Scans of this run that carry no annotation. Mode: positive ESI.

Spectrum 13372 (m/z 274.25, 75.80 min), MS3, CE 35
trace: 143.231 173.057 218.270
minor: 135.076
dominant: 201.055

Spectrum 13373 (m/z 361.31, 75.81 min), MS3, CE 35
minor: 105.008 107.113 117.086 131.007 132.936 157.097 159.169 162.930 185.227 191.068 199.391 201.237 213.112 241.399 249.093 287.406 295.130
major: 145.125 171.133 187.113 203.244
dominant: 269.193

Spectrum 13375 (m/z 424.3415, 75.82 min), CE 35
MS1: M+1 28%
minor: 144.098 149.131 153.042 156.950 167.173 207.155 255.034 267.231 283.150 295.294 309.158
major: 147.044 160.973 175.086 179.161 189.098 193.149 253.117 269.213 365.217
dominant: 245.258 263.289

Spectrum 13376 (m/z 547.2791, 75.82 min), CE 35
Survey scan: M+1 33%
trace: 179.177 219.208 231.094 285.903 367.796 373.203 388.261 434.178 458.898 462.464 472.887 478.787 488.904 489.557 503.288 516.327 538.200
minor: 201.105 515.347 528.477 529.519
dominant: 274.209

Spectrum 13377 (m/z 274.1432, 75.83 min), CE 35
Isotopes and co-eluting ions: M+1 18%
trace: 145.894 172.037 173.220 174.149 174.992 203.152 206.061 207.218 247.055
minor: 135.070 136.051 176.046
major: 201.088
dominant: 202.103

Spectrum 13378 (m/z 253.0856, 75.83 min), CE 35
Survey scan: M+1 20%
trace: 166.922 176.060 185.079 193.062 221.227
minor: 102.914 134.950 142.025 164.951 197.164 238.184 238.903
major: 152.020 224.979
dominant: 150.942 235.169

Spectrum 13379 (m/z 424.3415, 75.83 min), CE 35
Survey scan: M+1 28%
major: 121.114 133.010 144.063 153.097 156.931 161.029 190.088 206.991 208.072 246.111 284.203 324.126 355.330 366.217 379.465 389.348 392.899 407.223
dominant: 163.199 175.209 264.132 282.074

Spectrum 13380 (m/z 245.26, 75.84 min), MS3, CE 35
minor: 109.130 135.255
major: 118.919 133.180 203.088
dominant: 91.210 108.110 149.371 161.105 189.185

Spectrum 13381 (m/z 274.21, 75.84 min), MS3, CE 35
trace: 70.785 134.983 160.774 203.189
minor: 173.044 174.918
dominant: 201.075

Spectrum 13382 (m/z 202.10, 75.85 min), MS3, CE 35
trace: 114.958 126.912 146.035 159.156 173.019 184.085 189.169
minor: 115.998 118.053 142.983 159.973
major: 171.131
dominant: 144.016 172.081 174.075

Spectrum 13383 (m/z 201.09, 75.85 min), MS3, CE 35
trace: 145.022 174.125
minor: 114.839 116.854 143.859 159.131
major: 173.034
dominant: 143.010 170.994

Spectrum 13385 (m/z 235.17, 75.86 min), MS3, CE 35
minor: 199.360
major: 95.101 165.340 175.162 177.400 191.987 206.373 207.362 220.149
dominant: 161.277 186.666 193.204 217.517

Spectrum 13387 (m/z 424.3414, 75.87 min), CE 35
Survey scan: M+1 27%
minor: 133.030 147.091 149.128 162.919 165.012 179.150 193.239 207.166 221.058 239.146 267.162 269.157 283.229 295.165 309.187 365.229
major: 161.044 175.094 189.172 255.130 263.313
dominant: 245.226

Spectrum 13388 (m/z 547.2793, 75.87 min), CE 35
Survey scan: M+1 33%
trace: 183.859 351.213 399.428 415.269 434.334 444.260 457.898 462.238 473.152 486.517 487.272 491.165 500.493 501.224 502.130 511.244 528.464 529.323 545.240
minor: 201.019
dominant: 274.228

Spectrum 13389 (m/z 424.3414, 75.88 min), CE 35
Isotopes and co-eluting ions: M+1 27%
minor: 144.017 148.044 153.024 156.816 164.987 180.049 190.156 193.063 194.072 254.989 283.251 309.283 310.155 326.252
major: 161.039 175.142 179.025 189.022 246.286 295.266
dominant: 245.299 263.271

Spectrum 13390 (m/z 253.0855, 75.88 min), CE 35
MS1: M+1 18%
trace: 106.866 146.868 158.807 192.172 199.095 216.941
minor: 128.981 145.060 152.131 175.216 185.056 193.114 197.146 209.176 211.184 221.113 225.099 232.126 234.729 239.183
major: 238.187
dominant: 151.068

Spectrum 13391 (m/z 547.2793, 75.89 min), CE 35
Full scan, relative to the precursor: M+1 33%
trace: 172.054 196.978 321.136 401.332 419.398 450.157 462.238 507.587
minor: 182.826 201.129 312.274 368.407 459.371 474.697 489.535 492.863 512.135 523.362 530.308 538.567
major: 275.143
dominant: 274.185

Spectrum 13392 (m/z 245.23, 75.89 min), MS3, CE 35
minor: 92.838 133.046 162.966 177.258 185.148 203.365
major: 104.973 159.291 189.013 217.162
dominant: 134.910 147.110 161.197 175.127

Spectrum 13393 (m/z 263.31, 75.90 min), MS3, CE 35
minor: 162.949
major: 122.870 165.073 193.094
dominant: 245.291

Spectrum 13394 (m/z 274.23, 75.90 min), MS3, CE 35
trace: 206.548
minor: 135.102
dominant: 201.073

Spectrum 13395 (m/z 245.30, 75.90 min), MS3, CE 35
minor: 203.147
major: 80.963
dominant: 149.090 189.105

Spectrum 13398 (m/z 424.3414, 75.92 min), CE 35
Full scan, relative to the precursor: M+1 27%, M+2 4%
minor: 125.041 135.010 147.028 152.147 165.069 195.232 206.997 219.224 241.065 269.160 282.047 283.229 295.915 407.104
major: 160.976 175.138 179.136 189.139 270.119 365.443
dominant: 245.288 263.285

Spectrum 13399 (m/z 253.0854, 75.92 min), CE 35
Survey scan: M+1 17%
trace: 97.054 132.953 147.004 165.058 166.091 166.970 176.085 182.096 188.994 210.029 211.158 224.092
minor: 151.837 179.047 185.041 193.147 207.101 239.254
major: 225.015 238.161
dominant: 150.976 235.049

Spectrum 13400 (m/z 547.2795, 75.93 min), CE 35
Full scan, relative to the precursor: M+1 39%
minor: 201.049 202.130 203.854 270.876 320.672 363.277 390.215 398.401 418.060 435.380 462.258 463.186 510.600 512.866 520.207 521.256 529.008 530.794
major: 501.953 530.145
dominant: 274.187 275.307

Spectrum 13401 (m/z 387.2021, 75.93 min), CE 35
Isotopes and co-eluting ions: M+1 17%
minor: 212.873 233.144 255.219 265.796 273.030 281.030 295.133 302.306 313.144 314.976 328.350 341.220 346.214 351.000 355.043 358.714 363.917
major: 113.997 274.153 342.062
dominant: 331.164 369.279

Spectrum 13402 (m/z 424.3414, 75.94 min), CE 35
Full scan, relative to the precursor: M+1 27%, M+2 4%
major: 148.165 161.161 176.189 179.233 193.236 194.094 207.127 208.132 254.234 255.153 256.197 268.073 282.064 295.984 297.069 310.146 409.072
dominant: 175.015 189.095 264.291 366.314 408.065

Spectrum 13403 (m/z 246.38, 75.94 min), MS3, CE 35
minor: 122.970 134.140 179.141 220.816
major: 109.105 161.287
dominant: 132.949 175.079 190.663

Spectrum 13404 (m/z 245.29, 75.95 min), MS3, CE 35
minor: 119.042 121.067 147.024 151.036 189.225 203.335
major: 95.141
dominant: 133.062 163.134

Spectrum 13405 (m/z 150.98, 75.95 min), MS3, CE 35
major: 122.883
dominant: 106.965

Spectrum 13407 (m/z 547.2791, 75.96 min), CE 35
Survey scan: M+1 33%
trace: 286.308 435.230 513.075
minor: 201.210 202.247 327.218 381.245 393.706 396.133 456.813 462.414 463.559 471.723 487.930 493.073 499.378 517.225 529.368 531.234
major: 530.456
dominant: 274.186 275.148

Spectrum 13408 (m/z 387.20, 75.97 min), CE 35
minor: 229.163 272.208 274.117 279.271 291.166 294.260 313.031 317.228 320.122 335.826 337.266 338.358 351.234 354.899 370.135
major: 233.288 327.238 340.994 378.124
dominant: 114.031 331.202 369.305

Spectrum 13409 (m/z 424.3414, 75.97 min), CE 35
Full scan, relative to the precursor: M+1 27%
minor: 135.078 138.020 147.122 163.131 191.966 221.981 240.205 341.180 390.888
major: 165.138 180.139 189.119 190.174 211.185 242.146 255.150 267.269 366.378 408.497
dominant: 148.059 246.307 263.141

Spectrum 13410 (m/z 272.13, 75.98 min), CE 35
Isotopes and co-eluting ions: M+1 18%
trace: 172.921 203.116 254.182
minor: 135.087
dominant: 200.958

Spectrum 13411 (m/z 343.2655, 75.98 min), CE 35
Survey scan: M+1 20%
trace: 191.034 247.272 307.270 315.059
dominant: 325.216

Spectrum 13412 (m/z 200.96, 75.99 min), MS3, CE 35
trace: 126.787
minor: 114.947
major: 159.068
dominant: 143.056 170.994 173.044

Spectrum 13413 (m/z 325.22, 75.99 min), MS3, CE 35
trace: 94.964 109.088 145.101 157.084 185.031 195.145 197.206 225.066 229.211 240.776 269.000
minor: 141.181 169.011 170.956 203.009 211.111 249.336 279.139 283.271 289.210
major: 247.369
dominant: 307.250

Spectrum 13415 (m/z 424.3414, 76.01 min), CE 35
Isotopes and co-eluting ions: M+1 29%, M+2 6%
minor: 150.006 157.142 163.148 166.205 168.135 182.217 190.016 245.157 297.139
major: 132.882 180.782 247.215 255.135 269.212 270.017 284.351 296.224 307.359 366.298
dominant: 189.072 246.263 264.234

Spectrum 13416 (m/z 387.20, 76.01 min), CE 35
minor: 155.021 167.074 224.884 262.076 281.146 299.146 310.185 311.242 327.186 327.947 337.091 341.417 350.261 353.203 355.100 372.121 377.948
major: 113.948 233.124 274.185
dominant: 331.263 369.306

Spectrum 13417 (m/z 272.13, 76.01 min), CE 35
trace: 134.991 173.040 203.089 254.114
dominant: 201.012

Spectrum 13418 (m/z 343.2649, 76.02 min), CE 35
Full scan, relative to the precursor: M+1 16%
trace: 219.147 307.310 315.238
dominant: 325.326

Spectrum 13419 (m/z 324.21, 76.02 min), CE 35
trace: 211.976 306.329
dominant: 268.159

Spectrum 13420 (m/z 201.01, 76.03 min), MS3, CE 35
trace: 144.878 183.080
minor: 114.918 158.986
dominant: 142.977 171.056 173.072

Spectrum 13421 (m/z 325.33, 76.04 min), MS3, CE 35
trace: 135.229 148.902 195.106 199.093 207.047 223.356 237.152 297.254
minor: 108.897 122.990 137.115 155.077 161.022 180.954 185.100 197.177 213.084 225.110 229.182 289.265
major: 247.128
dominant: 307.359

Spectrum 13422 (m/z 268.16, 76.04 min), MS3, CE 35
minor: 252.198
dominant: 212.055

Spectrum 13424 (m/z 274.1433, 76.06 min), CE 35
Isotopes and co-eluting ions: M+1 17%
trace: 145.045 173.001 175.050 203.076 206.165
minor: 135.035
dominant: 201.025

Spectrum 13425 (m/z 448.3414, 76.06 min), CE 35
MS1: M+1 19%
minor: 133.128 177.171 187.167 243.151 259.134 263.242 390.721
major: 157.020 159.100 175.193 185.082 189.119 199.190 203.167 245.150 287.231 305.232 307.252 389.396 430.328
dominant: 170.992 269.312

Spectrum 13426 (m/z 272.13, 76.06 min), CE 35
trace: 135.081 173.102 203.130 254.110
dominant: 201.054

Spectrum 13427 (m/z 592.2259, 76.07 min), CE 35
trace: 343.039 390.254 401.425 403.474 445.338 474.562 479.298 480.391 499.166 514.392 519.032 530.250 532.086 544.476 561.322 575.102
minor: 538.365 556.258
dominant: 416.284 418.298 574.209

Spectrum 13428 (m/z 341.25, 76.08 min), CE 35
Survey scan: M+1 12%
trace: 120.973 135.079 147.004 149.070 175.152 189.120 211.129 231.051 247.261 281.246 295.176 305.232 309.128 313.167 324.069
dominant: 323.228

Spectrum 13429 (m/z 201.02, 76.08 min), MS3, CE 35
minor: 159.032
major: 115.004
dominant: 143.007 170.930 172.967

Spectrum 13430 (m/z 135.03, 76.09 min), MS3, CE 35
dominant: 116.927

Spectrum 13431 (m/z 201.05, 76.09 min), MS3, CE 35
trace: 117.126
minor: 114.882 159.005
major: 143.021 173.013
dominant: 171.026

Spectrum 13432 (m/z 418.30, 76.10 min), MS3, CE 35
trace: 223.173 270.064 330.230 331.592 345.439 377.222 382.414 400.303 401.150
minor: 251.189 358.387
major: 390.316
dominant: 403.278

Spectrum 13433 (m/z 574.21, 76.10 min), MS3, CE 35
trace: 352.420 416.575 430.189 512.091
minor: 474.250 483.007 484.348 496.347 546.198
major: 514.333 544.281
dominant: 538.378 556.351

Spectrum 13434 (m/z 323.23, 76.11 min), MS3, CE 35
trace: 92.908 168.404 253.419 287.471
minor: 120.782 147.219 148.865 153.060 169.033 171.059 201.319 235.256 241.293 245.379 255.538 267.144 279.241 291.360 295.332
major: 182.993 247.378
dominant: 305.200

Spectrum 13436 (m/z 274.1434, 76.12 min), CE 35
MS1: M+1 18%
trace: 144.935 173.032 175.078 206.142
minor: 134.990
dominant: 201.076

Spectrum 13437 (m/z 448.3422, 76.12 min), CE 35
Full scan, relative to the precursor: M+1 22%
minor: 144.078 199.129 305.992 412.245
major: 145.158 161.053 175.119 185.134 187.239 189.163 191.173 326.785 333.171 367.245 389.268 417.196 431.426 434.415
dominant: 245.170 269.308 305.116 430.402

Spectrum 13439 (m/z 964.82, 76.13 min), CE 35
dominant: 932.428 946.717

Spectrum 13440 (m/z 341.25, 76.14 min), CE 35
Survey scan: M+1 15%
trace: 108.996 121.112 146.902 161.039 187.165 217.213 223.253 229.260 231.017 247.238 281.235 283.130 294.016 295.176 296.826 298.257 299.228 304.253 309.199
minor: 305.245 313.282
dominant: 323.326

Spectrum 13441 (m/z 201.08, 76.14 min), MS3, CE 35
trace: 126.965
minor: 114.963
major: 159.072
dominant: 143.030 170.970 173.021

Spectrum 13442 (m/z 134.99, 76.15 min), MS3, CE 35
dominant: 85.731

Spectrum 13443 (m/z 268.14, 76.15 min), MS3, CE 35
minor: 252.142
dominant: 212.160

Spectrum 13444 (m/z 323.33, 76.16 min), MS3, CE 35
minor: 134.886 151.104 157.042 165.080 186.999 197.127 204.997 211.034 215.198 225.293 277.238 281.423 291.199 295.401 303.293 308.132
major: 169.056 183.057 245.384 247.261 287.327
dominant: 305.296

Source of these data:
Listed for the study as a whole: food metagenome, blank sample
Instrument: LTQ-FT (Thermo Fisher Scientific)
This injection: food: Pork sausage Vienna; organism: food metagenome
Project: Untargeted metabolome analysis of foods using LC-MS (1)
